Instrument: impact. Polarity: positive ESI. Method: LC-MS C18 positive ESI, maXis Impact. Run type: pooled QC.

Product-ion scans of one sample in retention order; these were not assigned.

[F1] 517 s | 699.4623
m/z 699.4612;1.00, 697.4282;0.02, 670.4603;0.04, 640.0897;0.02, 639.7552;0.03, 639.4246;0.03, 621.3856;0.02, 563.3777;0.02, 505.3020;0.04, 447.2903;0.03, 389.2584;0.03, 389.2182;0.03, 306.2847;0.03, 186.1105;0.02, 175.1392;0.03, 157.1278;0.02, 144.0829;0.02, 133.0946;0.03, 117.0987;0.08, 115.0816;0.05, 99.0888;0.03, 87.0524;0.04

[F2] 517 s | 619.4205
m/z 617.4690;0.45, 597.3387;0.43, 563.3780;0.54, 540.3069;0.32, 505.3402;0.40, 484.8024;0.42, 484.2878;0.37, 481.2688;0.41, 447.2919;0.68, 390.2575;0.41, 389.2522;0.66, 371.2440;0.49, 331.2064;0.43, 321.2509;0.34, 313.2004;0.58, 175.1394;0.71, 157.1080;0.41, 117.0978;1.00, 115.0808;0.46, 99.0875;0.54, 89.0665;0.34, 87.0515;0.34

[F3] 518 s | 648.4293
m/z 648.4272;1.00, 646.0769;0.06, 645.7516;0.07, 645.4137;0.13, 645.0790;0.15, 644.7452;0.07, 613.4181;0.07, 612.9181;0.17, 612.4183;0.18, 557.3287;0.04, 520.7772;0.05, 519.3111;0.04, 506.3446;0.04, 505.3408;0.05, 389.2527;0.05, 345.1987;0.04, 331.2142;0.05, 327.1810;0.04, 175.1386;0.05, 157.1279;0.04, 117.0966;0.08, 115.0805;0.04

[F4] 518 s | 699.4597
m/z 699.4614;1.00, 679.4263;0.03, 670.9600;0.02, 670.4511;0.03, 621.3765;0.02, 563.3430;0.03, 505.3293;0.02, 505.2996;0.03, 447.2929;0.02, 447.2622;0.02, 389.2527;0.04, 331.2125;0.01, 313.2065;0.02, 186.1301;0.02, 175.1388;0.04, 157.1269;0.02, 157.1093;0.02, 117.0976;0.06, 117.0596;0.02, 115.0822;0.01, 99.0877;0.01, 89.0655;0.02

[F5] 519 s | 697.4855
m/z 695.4307;0.24, 679.4312;0.46, 670.9542;0.51, 670.4573;0.47, 639.7665;0.30, 622.3940;0.29, 621.3871;0.34, 563.3428;0.49, 505.3043;0.31, 447.2612;0.63, 389.2471;0.40, 313.2026;0.31, 233.1789;0.37, 186.1293;0.29, 177.1182;0.23, 175.1378;1.00, 175.1030;0.29, 157.1272;0.36, 133.0921;0.24, 117.0976;0.95, 117.0613;0.34, 99.0874;0.31

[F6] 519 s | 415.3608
m/z 415.3661;0.03, 206.1306;0.04, 205.1235;0.02, 192.1149;0.06, 191.1116;0.25, 177.0970;0.06, 165.0975;0.04, 152.0851;0.10, 151.0811;1.00, 123.0879;0.03, 83.0941;0.02

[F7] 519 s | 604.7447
m/z 601.7117;0.25, 563.3769;0.52, 553.3187;0.40, 505.3310;0.35, 495.2800;0.31, 491.2982;0.43, 462.2787;0.43, 448.2935;0.37, 447.2959;1.00, 437.2399;0.42, 433.2621;0.50, 389.2561;0.74, 375.2123;0.37, 371.2502;0.28, 369.3553;0.43, 317.1784;0.22, 313.2032;0.24, 175.1397;0.59, 166.0964;0.21, 133.0917;0.44, 117.0983;0.57, 115.0835;0.45

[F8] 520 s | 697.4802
m/z 695.7625;0.35, 693.9730;0.30, 670.4609;0.44, 640.0984;0.27, 621.3857;0.39, 563.3547;0.37, 505.3257;0.47, 505.2935;0.30, 447.2966;0.50, 447.2589;0.26, 389.2511;0.67, 389.2173;0.39, 331.2150;0.34, 313.1997;0.45, 313.1679;0.29, 233.1801;0.64, 175.1389;0.74, 157.1269;0.49, 157.1085;0.25, 117.0968;1.00, 117.0607;0.53, 115.0814;0.30

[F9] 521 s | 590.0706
m/z 567.3498;0.45, 564.3884;0.35, 563.3718;0.32, 509.2932;0.38, 505.3372;0.70, 451.2536;0.35, 448.2964;0.50, 447.2982;1.00, 440.7651;0.34, 393.2177;0.54, 389.2553;0.93, 371.2443;0.62, 353.2103;0.37, 331.2165;0.30, 313.2047;0.54, 177.1165;0.36, 175.1379;0.91, 157.1116;0.39, 133.0906;0.62, 117.0964;0.99, 115.0824;0.64, 89.0656;0.32

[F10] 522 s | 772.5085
m/z 772.5082;1.00, 767.4770;0.04, 709.4324;0.04, 651.3898;0.03, 593.3511;0.02, 535.3085;0.02, 505.3407;0.03, 477.2654;0.03, 447.2957;0.03, 419.2299;0.03, 389.2483;0.03, 331.2145;0.02, 313.2030;0.03, 233.1779;0.02, 186.1310;0.04, 175.1387;0.04, 157.1252;0.03, 157.1107;0.02, 117.0967;0.04, 115.0815;0.02, 103.0443;0.02, 99.0865;0.03

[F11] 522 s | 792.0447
m/z 788.5299;0.51, 754.4641;0.29, 753.4600;0.36, 695.4162;0.30, 637.3793;0.59, 579.3364;0.33, 521.2916;0.32, 463.2498;0.33, 447.2956;0.43, 405.2113;0.26, 389.2540;0.49, 347.1713;0.35, 331.2130;0.29, 233.1781;0.69, 215.1499;0.28, 186.1296;0.54, 175.1391;0.73, 157.1281;0.34, 117.0977;1.00, 115.0813;0.37, 103.0448;0.29, 87.0527;0.36

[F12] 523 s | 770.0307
m/z 768.4771;0.23, 767.4836;0.24, 766.5132;0.41, 709.4303;0.22, 651.3953;0.36, 593.3578;0.23, 563.3763;0.21, 535.3104;0.29, 505.3451;0.25, 477.2689;0.34, 447.2944;0.50, 419.2300;0.32, 233.1774;0.36, 205.1096;0.23, 186.1321;0.25, 175.1391;0.53, 157.1251;0.25, 157.1157;0.22, 117.0977;1.00, 115.0814;0.22, 99.0874;0.37, 87.0509;0.21

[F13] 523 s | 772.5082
m/z 772.5077;1.00, 767.4896;0.02, 709.4350;0.03, 651.3970;0.05, 593.3565;0.03, 535.3159;0.03, 505.3393;0.03, 477.2688;0.03, 447.3005;0.03, 419.2247;0.03, 389.2546;0.03, 361.1868;0.02, 233.1777;0.02, 215.1499;0.02, 186.1296;0.04, 175.1393;0.04, 157.1281;0.02, 157.1090;0.03, 117.0979;0.08, 115.0819;0.03, 103.0454;0.03, 99.0866;0.02

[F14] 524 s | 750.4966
m/z 750.4955;1.00, 748.8203;0.03, 748.4969;0.03, 748.1508;0.06, 747.8221;0.10, 747.4863;0.10, 723.4529;0.02, 665.4077;0.03, 607.3713;0.02, 549.3297;0.03, 505.3349;0.03, 491.2830;0.02, 447.2929;0.03, 433.2439;0.02, 389.2534;0.03, 375.2016;0.02, 233.1798;0.04, 186.1291;0.04, 175.1380;0.06, 157.1283;0.04, 117.0980;0.06, 99.0880;0.03

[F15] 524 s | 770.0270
m/z 768.4919;0.31, 767.4811;0.62, 766.5078;0.38, 709.4380;0.42, 651.3986;0.31, 621.4183;0.31, 593.3452;0.33, 535.3135;0.32, 505.3361;0.34, 477.2680;0.41, 447.2954;0.54, 419.2271;0.39, 389.2537;0.51, 233.1805;0.55, 186.1281;0.44, 175.1371;1.00, 157.1268;0.48, 157.1106;0.50, 117.0972;0.79, 115.0823;0.32, 103.0455;0.28, 99.0885;0.30

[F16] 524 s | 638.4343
m/z 636.4071;0.36, 636.0698;0.28, 635.7440;1.00, 635.4077;0.67, 623.4021;0.29, 580.7211;0.38, 521.3328;0.28, 505.3364;0.47, 447.2988;0.40, 393.2106;0.28, 391.2340;0.28, 389.2520;0.67, 371.2415;0.46, 349.1863;0.28, 313.2021;0.36, 291.2258;0.28, 177.1175;0.42, 175.1384;0.62, 133.0925;0.89, 117.0969;0.95, 89.0677;0.38, 87.0514;0.41

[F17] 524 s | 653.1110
m/z 651.4889;0.25, 650.4145;0.23, 650.0865;0.61, 649.7595;0.32, 649.4188;0.29, 641.3597;0.31, 622.3980;0.21, 595.3997;0.25, 563.3680;0.23, 525.2925;0.21, 447.2979;0.42, 389.2526;0.63, 331.2134;0.19, 210.1219;0.24, 188.1096;0.29, 177.1201;0.40, 175.1389;0.45, 133.0903;0.45, 117.0955;1.00, 99.0865;0.28, 89.0657;0.45, 87.0512;0.33

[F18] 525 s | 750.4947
m/z 750.4955;1.00, 748.4836;0.03, 748.1572;0.07, 747.8223;0.08, 747.4879;0.09, 723.4486;0.03, 721.4940;0.03, 665.4111;0.03, 607.3678;0.03, 563.3765;0.02, 549.3331;0.02, 505.3382;0.04, 491.2851;0.03, 447.2949;0.05, 433.2426;0.03, 389.2545;0.04, 375.2040;0.02, 175.1383;0.03, 117.0976;0.07, 103.0457;0.03, 99.0867;0.03, 81.0391;0.02

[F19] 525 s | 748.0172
m/z 723.4546;0.41, 721.4909;0.28, 666.4139;0.27, 665.4097;0.25, 549.3279;0.35, 505.3357;0.48, 491.2837;0.30, 447.2908;0.50, 433.2431;0.45, 389.2543;0.68, 313.2043;0.26, 233.1779;0.37, 215.1516;0.25, 186.1305;0.43, 175.1371;0.83, 157.1291;0.55, 157.1106;0.64, 117.0971;1.00, 115.0820;0.28, 108.0922;0.28, 103.0467;0.33, 99.0881;0.49

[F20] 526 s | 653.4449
m/z 651.4035;0.30, 650.4141;0.41, 621.4113;0.41, 595.7322;0.27, 583.3315;0.58, 564.3541;0.30, 563.3717;0.48, 525.2956;0.36, 505.3260;0.50, 447.2918;0.85, 419.2477;0.31, 389.2511;0.78, 371.2423;0.30, 331.2163;0.41, 313.2000;0.39, 233.1753;0.45, 175.1375;0.86, 144.0832;0.48, 133.0885;0.39, 117.0991;1.00, 99.0879;0.45, 87.0514;0.29

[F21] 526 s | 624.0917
m/z 622.0276;1.00, 621.4108;0.63, 621.0640;0.16, 593.3868;0.13, 563.3761;0.20, 540.0209;0.14, 495.2849;0.15, 491.3178;0.13, 479.2767;0.13, 447.2954;0.23, 419.2643;0.14, 405.2462;0.16, 389.2562;0.26, 371.2389;0.14, 331.2121;0.22, 313.1995;0.15, 177.1189;0.20, 175.1382;0.45, 133.0914;0.37, 117.0975;0.49, 115.0807;0.25, 99.0880;0.19

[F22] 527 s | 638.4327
m/z 621.4207;0.40, 597.3416;0.34, 571.8562;0.29, 564.3815;0.35, 563.3732;0.39, 542.8405;0.29, 505.3287;0.51, 484.2988;0.32, 447.2928;0.93, 429.2898;0.34, 389.2554;0.84, 331.2156;0.52, 313.2003;0.40, 233.1792;0.45, 177.1204;0.58, 175.1385;0.50, 133.0912;0.79, 117.0970;1.00, 115.0822;0.31, 99.0882;0.29, 89.0666;0.30, 87.0503;0.29

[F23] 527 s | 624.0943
m/z 622.4209;0.17, 622.0306;1.00, 621.4169;0.40, 620.7305;0.19, 611.3579;0.19, 563.3709;0.21, 505.3398;0.27, 491.3035;0.16, 447.2971;0.33, 437.2361;0.16, 433.2640;0.21, 419.2612;0.19, 404.2410;0.14, 389.2551;0.28, 313.2050;0.20, 177.1167;0.18, 175.1375;0.27, 144.0851;0.22, 133.0881;0.15, 117.0969;0.47, 115.0815;0.21, 87.0519;0.31

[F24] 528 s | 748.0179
m/z 746.4640;0.18, 744.9971;0.34, 744.5097;1.00, 744.0104;0.27, 723.4496;0.18, 688.1260;0.18, 665.4133;0.23, 505.3302;0.28, 448.2933;0.16, 389.2473;0.25, 375.2026;0.21, 331.1995;0.17, 233.1777;0.48, 186.1273;0.22, 175.1384;0.39, 161.0900;0.16, 157.1104;0.32, 137.1119;0.20, 117.0981;0.41, 115.0820;0.16, 103.0466;0.24, 87.0509;0.39

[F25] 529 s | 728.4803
m/z 728.4814;1.00, 703.7902;0.03, 703.4681;0.02, 699.4711;0.03, 679.4273;0.03, 621.4177;0.02, 563.3467;0.03, 505.3048;0.03, 447.2928;0.03, 447.2648;0.03, 389.2534;0.04, 313.2013;0.02, 233.1774;0.03, 186.1276;0.02, 175.1369;0.05, 157.1099;0.05, 133.0925;0.02, 117.0977;0.09, 117.0613;0.04, 115.0827;0.02, 99.0875;0.02, 87.0502;0.02

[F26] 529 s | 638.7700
m/z 637.1967;0.57, 636.0922;0.38, 635.3995;0.47, 621.4191;0.48, 598.3574;0.38, 597.3477;0.81, 563.3682;0.46, 505.3389;0.54, 481.2617;0.44, 447.3012;0.61, 397.2451;0.38, 389.2542;1.00, 331.2164;0.50, 255.1575;0.43, 233.1782;0.41, 175.1383;0.57, 166.0948;0.48, 157.1123;0.44, 133.0910;0.62, 117.0969;0.85, 99.0862;0.43, 87.0513;0.78

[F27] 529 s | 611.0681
m/z 611.0696;1.00, 609.3588;0.04, 609.0348;0.05, 608.7162;0.04, 608.3857;0.05, 608.0485;0.03, 563.3755;0.05, 563.3474;0.03, 505.3463;0.07, 503.3234;0.03, 491.3181;0.03, 447.2926;0.07, 447.2590;0.03, 440.2694;0.04, 389.2532;0.11, 371.2461;0.04, 331.2112;0.06, 313.2096;0.03, 175.1365;0.09, 133.0916;0.03, 117.0970;0.11, 87.0504;0.03

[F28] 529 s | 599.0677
m/z 597.4031;0.12, 597.0651;0.25, 596.7286;0.57, 596.3945;1.00, 596.0573;0.95, 595.3419;0.07, 563.3815;0.07, 505.3351;0.06, 448.2929;0.05, 447.2922;0.16, 393.2096;0.07, 389.2500;0.07, 371.2377;0.06, 363.1612;0.06, 331.2153;0.07, 313.2045;0.09, 175.1393;0.11, 157.1283;0.06, 133.0920;0.08, 117.0979;0.19, 115.0806;0.06, 87.0524;0.05

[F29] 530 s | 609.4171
m/z 606.0417;0.32, 567.3308;0.49, 563.3832;0.43, 505.3384;0.81, 469.2872;0.40, 447.2920;1.00, 440.2725;0.42, 411.2540;0.35, 393.2130;0.70, 389.2563;0.98, 371.2449;0.31, 331.2087;0.29, 313.2045;0.43, 233.1775;0.45, 177.1225;0.34, 175.1397;0.65, 157.1090;0.38, 133.0928;0.51, 117.0979;0.85, 115.0817;0.31, 99.0868;0.48, 87.0513;0.54

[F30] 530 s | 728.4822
m/z 728.4816;1.00, 703.4602;0.02, 699.4890;0.02, 679.4311;0.02, 621.4139;0.02, 621.3853;0.02, 563.3452;0.03, 505.3029;0.03, 448.3031;0.02, 447.2943;0.03, 447.2624;0.04, 389.2514;0.03, 389.2172;0.04, 331.1826;0.02, 233.1811;0.04, 186.1291;0.03, 175.1390;0.04, 157.1269;0.02, 117.0981;0.07, 117.0611;0.03, 115.0823;0.03, 99.0870;0.02

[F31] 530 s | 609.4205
m/z 606.3907;0.34, 606.0596;0.43, 567.3367;0.52, 563.3843;0.38, 505.3330;0.60, 498.3181;0.28, 469.7813;0.24, 447.2933;0.74, 445.2776;0.25, 393.2126;0.37, 390.2602;0.25, 389.2509;0.61, 371.2421;0.37, 331.2150;0.25, 313.2021;0.42, 255.1640;0.25, 233.1818;0.42, 177.1213;0.35, 175.1405;0.67, 157.1273;0.47, 133.0918;0.51, 117.0969;1.00

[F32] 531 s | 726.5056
m/z 723.4614;0.26, 703.4496;0.36, 699.9745;0.29, 699.4720;0.35, 679.4493;0.27, 621.3864;0.46, 563.3375;0.40, 505.3036;0.40, 447.2970;0.46, 447.2636;0.59, 389.2538;0.46, 389.2183;0.35, 331.2136;0.34, 233.1797;0.69, 215.1487;0.33, 186.1293;0.49, 175.1372;0.63, 157.1285;0.26, 157.1078;0.26, 117.0987;1.00, 117.0604;0.29, 115.0819;0.33

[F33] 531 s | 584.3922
m/z 582.8725;0.29, 582.7203;0.04, 582.3753;0.44, 582.0529;0.36, 581.7156;0.63, 581.3842;0.49, 559.3678;0.04, 505.3385;0.06, 447.3039;0.08, 447.2669;0.04, 389.2521;0.07, 377.1810;0.04, 371.2451;0.04, 331.2130;0.04, 319.1396;0.04, 300.1460;0.19, 299.1425;1.00, 233.1783;0.04, 177.1202;0.04, 175.1375;0.06, 117.0972;0.14, 103.0472;0.04

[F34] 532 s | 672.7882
m/z 670.9602;0.68, 670.4594;1.00, 670.3365;0.02, 670.1066;0.02, 669.9500;0.11, 669.7742;0.05, 669.4473;0.15, 637.4130;0.03, 615.0840;0.04, 614.7490;0.03, 565.3548;0.03, 447.2973;0.04, 393.2174;0.03, 391.2331;0.02, 175.1376;0.05, 157.1280;0.02, 134.0973;0.02, 133.0937;0.05, 117.0974;0.05, 115.0837;0.03, 99.0870;0.02, 89.0672;0.03

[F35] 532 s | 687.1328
m/z 684.1111;0.60, 681.4337;0.39, 639.3901;0.34, 637.4219;0.32, 629.7642;0.32, 629.4171;0.45, 563.3728;0.33, 407.2276;0.30, 389.2560;0.50, 313.2032;0.39, 233.1784;0.41, 197.1170;0.32, 177.1170;0.56, 175.1383;0.46, 166.0960;0.32, 157.1297;0.32, 144.0829;0.36, 133.0923;1.00, 117.0961;0.39, 115.0814;0.51, 99.0862;0.37, 89.0670;0.50

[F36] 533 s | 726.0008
m/z 723.4866;0.35, 723.1409;0.22, 722.9945;0.61, 722.4957;1.00, 721.9934;0.44, 703.4410;0.15, 699.4808;0.21, 679.4275;0.22, 621.3842;0.22, 505.3103;0.26, 447.2890;0.26, 389.2492;0.36, 389.2147;0.21, 331.2167;0.18, 233.1764;0.22, 175.1373;0.48, 157.1248;0.19, 117.0971;0.73, 117.0647;0.19, 115.0817;0.21, 108.0943;0.24, 99.0860;0.16

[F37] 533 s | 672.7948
m/z 670.9602;0.71, 670.4590;1.00, 670.0923;0.03, 669.9487;0.14, 669.7680;0.04, 669.4462;0.14, 615.0837;0.03, 614.7446;0.04, 505.3349;0.05, 483.3066;0.03, 447.2928;0.04, 347.2028;0.03, 313.2043;0.04, 233.1775;0.03, 177.1178;0.04, 175.1386;0.06, 166.0969;0.04, 133.0911;0.09, 117.0972;0.09, 115.0835;0.04, 99.0862;0.05, 89.0672;0.04

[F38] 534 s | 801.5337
m/z 801.5303;1.00, 767.4756;0.02, 709.4328;0.03, 651.4003;0.03, 621.4178;0.02, 593.3524;0.03, 535.3148;0.03, 505.3399;0.03, 447.2970;0.03, 419.2363;0.02, 389.2565;0.04, 361.1877;0.02, 233.1798;0.03, 205.1119;0.02, 186.1292;0.03, 175.1404;0.05, 157.1104;0.04, 147.0707;0.02, 117.0975;0.04, 115.0814;0.02, 103.0446;0.02, 99.0872;0.02

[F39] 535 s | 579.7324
m/z 577.3586;0.25, 576.3690;0.37, 563.3732;0.53, 541.3627;0.23, 537.3267;0.37, 505.3397;0.62, 479.2852;0.30, 448.2973;0.25, 447.2955;1.00, 425.2717;0.28, 389.2509;0.80, 363.2063;0.28, 331.2146;0.40, 313.2061;0.44, 305.1585;0.29, 299.1417;0.76, 175.1397;0.43, 157.1268;0.26, 133.0923;0.37, 117.0970;0.74, 115.0804;0.23, 87.0515;0.53

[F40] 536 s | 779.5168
m/z 779.5159;1.00, 723.4495;0.02, 665.4143;0.04, 607.3727;0.02, 563.3704;0.02, 549.3301;0.03, 506.3391;0.02, 505.3326;0.03, 491.2815;0.03, 447.2942;0.03, 433.2426;0.02, 389.2535;0.03, 331.2109;0.03, 233.1799;0.03, 215.1493;0.02, 186.1309;0.02, 175.1395;0.03, 157.1275;0.03, 117.0976;0.05, 115.0808;0.02, 103.0456;0.02, 99.0879;0.02

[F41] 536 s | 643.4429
m/z 641.9406;0.30, 641.4351;0.34, 641.3899;0.35, 640.7594;0.35, 640.4214;1.00, 640.0835;0.60, 637.4041;0.34, 609.3828;0.30, 595.3710;0.33, 593.3873;0.31, 549.3597;0.30, 505.3377;0.44, 465.2707;0.36, 447.2981;0.62, 389.2509;0.37, 175.1388;0.42, 157.1266;0.35, 133.0925;0.86, 117.0988;0.70, 103.0451;0.38, 99.0859;0.39, 87.0504;0.28

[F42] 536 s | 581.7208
m/z 581.7169;0.83, 579.3632;0.04, 563.3770;0.07, 537.3218;0.07, 512.3340;0.04, 506.3354;0.04, 505.3381;0.08, 483.8096;0.05, 454.2873;0.04, 447.2946;0.10, 425.2641;0.05, 389.2552;0.14, 371.2503;0.04, 363.2030;0.08, 331.2121;0.10, 300.1484;0.09, 299.1418;1.00, 233.1803;0.04, 175.1376;0.06, 133.0918;0.05, 117.0966;0.06, 89.0669;0.07

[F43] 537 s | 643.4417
m/z 640.4135;0.44, 640.0705;0.36, 621.4202;0.33, 611.3594;0.32, 565.3577;0.30, 563.3853;0.35, 505.3402;0.47, 498.2992;0.29, 491.3132;0.28, 447.2981;0.47, 391.2318;0.27, 389.2528;0.36, 313.1992;0.27, 233.1817;0.38, 197.1185;0.30, 177.1163;0.49, 175.1375;0.80, 144.0839;0.30, 133.0929;0.57, 117.0976;1.00, 115.0815;0.45, 89.0684;0.29

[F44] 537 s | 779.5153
m/z 779.5172;1.00, 723.4559;0.05, 666.4074;0.03, 665.4042;0.04, 607.3646;0.04, 563.3800;0.03, 505.3342;0.04, 447.2950;0.02, 389.2546;0.07, 375.2021;0.03, 371.2441;0.03, 331.2154;0.02, 313.2019;0.04, 233.1774;0.04, 208.1264;0.03, 186.1282;0.04, 175.1397;0.05, 157.1105;0.03, 117.0982;0.10, 115.0834;0.04, 99.0879;0.05, 87.0505;0.03

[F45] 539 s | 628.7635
m/z 625.7512;0.51, 625.4138;0.42, 623.3993;0.33, 563.3759;0.45, 535.3416;0.42, 505.3379;0.80, 447.2965;0.86, 429.2870;0.34, 393.2150;0.41, 391.2407;0.40, 389.2524;0.74, 331.1062;0.47, 313.2044;0.62, 233.1790;0.37, 177.1196;0.48, 175.1381;1.00, 157.1298;0.36, 133.0933;0.49, 117.0962;0.90, 103.0463;0.41, 89.0681;0.41, 87.0511;0.36

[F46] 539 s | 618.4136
m/z 616.7496;0.09, 616.5851;0.06, 616.4076;0.26, 616.0754;0.57, 615.7386;0.86, 615.5814;0.06, 615.4076;1.00, 615.0575;0.08, 563.3797;0.06, 505.3369;0.12, 447.2972;0.12, 389.2519;0.14, 371.2369;0.07, 363.1681;0.08, 313.2036;0.06, 233.1807;0.05, 175.1392;0.09, 133.0933;0.06, 117.0974;0.16, 115.0813;0.07, 103.0476;0.05, 99.0873;0.09

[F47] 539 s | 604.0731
m/z 601.7360;0.27, 601.3969;1.00, 601.0666;1.00, 600.7303;0.94, 563.3746;0.22, 551.3160;0.16, 505.3390;0.22, 447.2964;0.49, 432.2628;0.13, 389.2525;0.36, 377.1844;0.21, 351.2296;0.12, 331.2071;0.21, 319.1374;0.14, 313.2044;0.15, 233.1778;0.15, 180.0947;0.11, 175.1401;0.11, 117.0978;0.31, 115.0814;0.20, 87.0522;0.24, 81.0369;0.13

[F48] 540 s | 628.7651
m/z 625.7440;0.53, 625.3881;0.67, 621.4226;0.32, 563.3737;0.43, 509.2930;0.45, 505.3373;0.63, 447.2933;0.30, 393.2174;0.32, 389.2513;0.53, 355.0749;0.44, 331.2041;0.29, 299.0656;0.44, 285.0111;0.29, 233.1769;0.33, 223.0665;0.39, 177.1181;0.28, 175.1401;0.40, 157.1283;0.38, 133.0895;0.46, 117.0976;1.00, 99.0864;0.36, 89.0669;0.40

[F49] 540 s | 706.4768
m/z 706.4675;1.00, 704.4492;0.14, 703.7877;0.27, 703.4557;0.37, 699.4327;0.13, 670.9601;0.14, 670.4606;0.27, 623.4050;0.14, 479.2915;0.13, 451.2548;0.14, 447.2830;0.21, 233.1796;0.32, 177.1187;0.25, 175.1382;0.40, 173.1056;0.13, 166.0963;0.16, 157.1284;0.27, 133.0918;0.40, 117.0966;0.42, 115.0806;0.15, 99.0877;0.24, 89.0679;0.19

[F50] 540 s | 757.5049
m/z 757.5018;1.00, 737.4777;0.03, 679.4218;0.03, 621.3920;0.03, 563.3723;0.02, 563.3438;0.02, 505.3358;0.03, 505.3016;0.03, 447.2941;0.05, 389.2545;0.05, 389.2191;0.03, 313.2003;0.02, 233.1822;0.03, 215.1498;0.02, 186.1284;0.04, 175.1387;0.06, 175.1019;0.02, 157.1289;0.02, 117.0975;0.05, 117.0608;0.02, 115.0831;0.02, 99.0865;0.03

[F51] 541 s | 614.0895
m/z 612.3932;0.28, 611.8915;0.64, 611.3923;1.00, 611.0641;0.20, 610.7266;0.08, 581.3521;0.10, 563.3721;0.11, 505.3313;0.20, 476.3005;0.10, 447.2929;0.31, 389.2535;0.24, 355.0759;0.08, 349.1830;0.10, 331.2133;0.09, 313.1957;0.11, 177.1145;0.12, 175.1396;0.17, 157.1118;0.10, 133.0921;0.21, 117.0972;0.34, 115.0827;0.16, 89.0656;0.15

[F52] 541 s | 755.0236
m/z 753.4887;0.21, 753.1653;0.30, 752.8243;0.87, 752.4929;1.00, 752.1581;0.70, 752.0153;0.21, 751.8082;0.16, 751.5104;0.39, 737.4643;0.22, 679.4214;0.17, 621.4153;0.19, 621.3844;0.18, 505.3048;0.29, 447.2856;0.24, 389.2452;0.25, 233.1776;0.30, 186.1315;0.16, 175.1393;0.53, 157.1278;0.16, 117.0977;0.50, 115.0805;0.29, 99.0869;0.22

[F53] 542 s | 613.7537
m/z 611.8939;0.62, 611.3907;1.00, 611.0620;0.15, 610.7396;0.20, 581.3492;0.16, 563.3755;0.27, 505.3325;0.27, 476.3000;0.19, 447.2955;0.48, 407.2314;0.17, 389.2513;0.31, 355.0731;0.29, 349.1878;0.18, 331.2071;0.17, 285.0119;0.15, 233.1810;0.22, 177.1212;0.22, 175.1377;0.19, 133.0912;0.32, 117.0977;0.43, 99.0883;0.17, 87.0517;0.17

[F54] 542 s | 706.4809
m/z 703.7944;0.46, 703.4623;0.50, 695.4517;0.39, 670.4463;0.43, 667.4249;0.39, 651.4321;0.44, 649.1105;0.50, 648.7740;0.74, 639.3936;0.52, 519.3258;0.38, 419.2647;0.39, 233.1796;0.67, 177.1200;0.90, 175.1391;1.00, 166.0948;0.89, 157.1272;0.84, 133.0925;0.77, 117.0968;0.96, 115.0805;0.71, 99.0861;0.70, 89.0666;0.90, 87.0517;0.46

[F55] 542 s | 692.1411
m/z 689.7812;0.32, 689.4395;0.40, 689.1199;0.68, 688.7791;0.71, 688.4429;0.29, 621.4094;0.26, 563.3791;0.52, 505.3396;0.47, 447.2905;0.59, 433.2670;0.29, 405.2505;0.24, 389.2524;0.51, 331.2134;0.34, 233.1803;0.29, 177.1188;0.44, 175.1385;0.85, 157.1282;0.33, 133.0910;0.93, 117.0973;1.00, 115.0818;0.39, 99.0872;0.33, 89.0678;0.31

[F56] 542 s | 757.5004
m/z 757.5023;1.00, 754.4694;0.04, 737.4597;0.04, 728.4998;0.05, 679.4193;0.05, 621.4244;0.03, 621.3834;0.03, 563.3784;0.03, 563.3409;0.03, 505.3321;0.04, 447.2946;0.05, 447.2646;0.03, 389.2545;0.05, 389.2213;0.05, 233.1786;0.05, 186.1266;0.04, 175.1382;0.08, 157.1288;0.04, 157.1082;0.03, 117.0969;0.11, 99.0868;0.04, 89.0666;0.03

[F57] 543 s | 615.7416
m/z 615.7418;1.00, 581.3506;0.07, 563.3730;0.08, 506.3405;0.06, 505.3311;0.11, 476.2972;0.05, 448.2915;0.03, 447.2908;0.11, 429.2864;0.03, 419.2652;0.04, 418.2683;0.04, 407.2297;0.04, 389.2495;0.13, 371.2441;0.06, 349.1893;0.07, 331.2089;0.04, 313.2006;0.04, 233.1768;0.04, 175.1385;0.06, 133.0911;0.05, 117.0977;0.16, 87.0521;0.03

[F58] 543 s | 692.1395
m/z 689.4518;0.56, 689.1199;0.44, 688.7823;0.48, 688.4487;0.34, 683.4197;0.42, 634.4296;0.35, 621.4262;0.28, 563.3801;0.55, 535.3491;0.29, 505.3356;0.36, 447.2948;0.61, 389.2533;0.58, 349.1828;0.32, 233.1808;0.51, 177.1187;0.58, 175.1382;0.54, 157.1280;0.48, 133.0916;1.00, 117.0961;0.83, 115.0819;0.46, 99.0860;0.37, 89.0671;0.43

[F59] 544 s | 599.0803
m/z 596.3948;0.25, 595.8769;0.24, 595.3673;0.37, 563.3797;0.24, 537.3296;0.44, 505.3321;0.43, 479.2808;0.29, 454.2822;0.27, 448.2991;0.26, 447.2953;0.80, 421.2343;0.25, 389.2542;0.75, 363.1994;0.33, 313.2012;0.33, 233.1796;0.31, 177.1168;0.28, 175.1384;0.42, 157.1274;0.39, 133.0907;0.33, 117.0977;1.00, 115.0830;0.29, 87.0516;0.32

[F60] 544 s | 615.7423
m/z 615.7405;1.00, 612.9119;0.03, 612.7263;0.04, 581.3507;0.04, 563.3829;0.06, 505.8197;0.03, 505.3299;0.14, 465.2689;0.04, 448.3032;0.04, 447.2909;0.11, 445.2782;0.04, 418.2574;0.06, 407.2235;0.04, 389.2508;0.12, 349.1869;0.06, 331.2083;0.04, 313.2025;0.04, 177.1190;0.05, 175.1392;0.08, 157.1098;0.03, 133.0924;0.05, 117.0972;0.12

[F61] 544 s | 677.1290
m/z 674.7764;0.46, 674.4407;0.54, 674.1096;0.75, 651.4213;0.24, 609.3904;0.30, 479.2884;0.24, 477.3135;0.31, 465.2647;0.27, 447.2961;0.39, 377.2152;0.33, 363.2011;0.25, 233.1788;0.27, 177.1206;0.26, 175.1381;0.48, 144.0829;0.29, 133.0922;0.65, 117.0973;1.00, 115.0818;0.44, 108.0927;0.25, 99.0876;0.35, 89.0675;0.34, 87.0519;0.37

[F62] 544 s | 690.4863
m/z 688.7792;0.73, 688.4428;0.77, 688.1131;0.78, 681.4334;0.25, 621.4139;0.26, 563.3732;0.28, 535.3445;0.22, 521.3368;0.21, 505.3337;0.56, 477.3022;0.21, 447.2947;0.38, 389.2462;0.37, 381.2398;0.22, 349.1870;0.24, 255.1643;0.26, 233.1789;0.35, 177.1170;0.71, 175.1374;0.67, 157.1271;0.40, 133.0914;0.76, 117.0987;1.00, 115.0820;0.45

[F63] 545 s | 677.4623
m/z 674.7712;0.39, 674.4428;0.68, 674.1079;0.68, 667.4250;0.32, 653.4172;0.48, 639.3967;0.33, 637.4130;0.35, 505.3277;0.49, 449.2760;0.32, 447.2864;0.40, 389.2482;0.70, 233.1815;0.43, 197.1212;0.34, 177.1176;0.72, 175.1388;0.79, 144.0827;0.52, 133.0925;0.96, 117.0967;1.00, 115.0813;0.33, 99.0873;0.41, 89.0659;0.69, 87.0516;0.52
